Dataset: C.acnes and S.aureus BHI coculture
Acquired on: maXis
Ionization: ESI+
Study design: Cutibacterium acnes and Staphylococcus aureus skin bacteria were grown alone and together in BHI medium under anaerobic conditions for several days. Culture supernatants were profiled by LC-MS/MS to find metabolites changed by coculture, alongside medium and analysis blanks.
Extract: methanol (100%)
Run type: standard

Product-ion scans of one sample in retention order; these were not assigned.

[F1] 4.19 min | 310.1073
310.107 ... 39
283.082 ... 4
282.077 ... 23
239.092 ... 16
238.086 ... 100
210.091 ... 13
210.052 ... 12
182.058 ... 4

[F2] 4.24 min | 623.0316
623.032 ... 98
558.017 ... 32
541.011 ... 12
540.006 ... 100
478.988 ... 4
477.990 ... 37
475.994 ... 24
457.983 ... 6
455.987 ... 19
415.971 ... 14
413.978 ... 14
395.966 ... 4
393.971 ... 23
373.964 ... 5
353.956 ... 4
351.960 ... 8
333.949 ... 4
331.953 ... 10
291.938 ... 4
290.930 ... 4
289.942 ... 7
287.948 ... 4
269.938 ... 4

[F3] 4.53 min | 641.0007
618.283 ... 27
602.023 ... 100
601.954 ... 26
582.276 ... 25
524.901 ... 26
380.278 ... 26
380.104 ... 27
342.131 ... 25
319.122 ... 34
229.073 ... 34
212.105 ... 63
201.124 ... 36
177.080 ... 28
172.065 ... 27
158.097 ... 26
156.076 ... 42
152.054 ... 32
129.108 ... 26

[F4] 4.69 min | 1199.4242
1197.478 ... 6
1184.991 ... 5
1161.427 ... 6
1107.113 ... 5
945.287 ... 5
622.040 ... 7
612.219 ... 9
563.226 ... 5
528.195 ... 5
442.154 ... 7
392.157 ... 17
350.144 ... 11
333.129 ... 6
229.055 ... 5
205.087 ... 6
204.085 ... 100
203.115 ... 5
200.102 ... 5
189.075 ... 21
186.072 ... 9
171.063 ... 8
168.064 ... 6
145.097 ... 5
142.075 ... 5
129.056 ... 8

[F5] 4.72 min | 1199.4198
1196.910 ... 5
1196.416 ... 6
1182.486 ... 5
1166.524 ... 4
1163.957 ... 4
1157.442 ... 4
898.405 ... 4
873.064 ... 4
848.199 ... 5
814.489 ... 5
756.134 ... 4
674.370 ... 4
570.199 ... 5
462.167 ... 4
443.165 ... 4
424.141 ... 7
423.289 ... 4
392.159 ... 12
350.152 ... 5
328.196 ... 4
222.101 ... 10
205.093 ... 13
204.087 ... 100
189.076 ... 40
186.073 ... 7
171.067 ... 10
168.063 ... 9
138.057 ... 4
126.053 ... 4

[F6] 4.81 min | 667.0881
658.909 ... 6
624.020 ... 8
623.032 ... 15
622.028 ... 100
561.970 ... 8
540.015 ... 10
514.222 ... 6
467.260 ... 6
446.281 ... 6
436.735 ... 6
420.084 ... 10
408.109 ... 6
359.031 ... 5
335.190 ... 7
326.129 ... 6
315.121 ... 6
271.223 ... 6
260.136 ... 6
242.183 ... 10
240.121 ... 5
212.099 ... 6
199.069 ... 7
196.096 ... 10
187.108 ... 9
186.098 ... 9
167.116 ... 7
155.122 ... 6
152.057 ... 11
139.051 ... 6
136.063 ... 6
131.076 ... 6
129.104 ... 7
125.986 ... 6
120.079 ... 9
113.053 ... 6
112.051 ... 6

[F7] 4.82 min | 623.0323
623.032 ... 97
559.018 ... 4
558.016 ... 33
541.009 ... 11
540.006 ... 100
478.988 ... 5
477.989 ... 38
475.993 ... 22
457.984 ... 6
455.989 ... 20
415.972 ... 16
413.977 ... 15
395.966 ... 4
393.971 ... 24
373.965 ... 5
353.956 ... 5
351.960 ... 8
331.955 ... 10
291.938 ... 4
290.927 ... 5
289.943 ... 7

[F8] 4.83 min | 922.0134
922.003 ... 100
917.423 ... 9
848.616 ... 6
813.940 ... 7
663.281 ... 6
653.710 ... 6
649.264 ... 6
644.015 ... 10
622.037 ... 6
589.851 ... 6
488.204 ... 5
463.196 ... 6
457.276 ... 6
373.182 ... 6
370.213 ... 5
353.168 ... 6
343.168 ... 6
325.166 ... 6
315.212 ... 5
268.133 ... 6
258.108 ... 7
240.097 ... 5
235.158 ... 10
227.146 ... 6
204.082 ... 9
189.085 ... 8
187.144 ... 6
167.084 ... 6
147.105 ... 5
143.086 ... 6
132.077 ... 6
130.109 ... 5
129.100 ... 8
120.084 ... 14
101.074 ... 5
97.029 ... 6

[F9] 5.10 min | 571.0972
303.068 ... 5
302.076 ... 15
301.073 ... 100
293.014 ... 14
226.025 ... 4

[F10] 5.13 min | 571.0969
303.068 ... 6
302.075 ... 21
301.072 ... 100
293.014 ... 15
226.024 ... 7

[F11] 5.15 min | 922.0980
303.067 ... 5
302.077 ... 14
301.072 ... 100
279.093 ... 3

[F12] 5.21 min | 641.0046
602.029 ... 100
582.019 ... 36
448.212 ... 26
445.240 ... 28
366.068 ... 32
361.906 ... 31
229.119 ... 28
183.153 ... 36
183.124 ... 30
147.075 ... 27
129.074 ... 33
101.071 ... 30
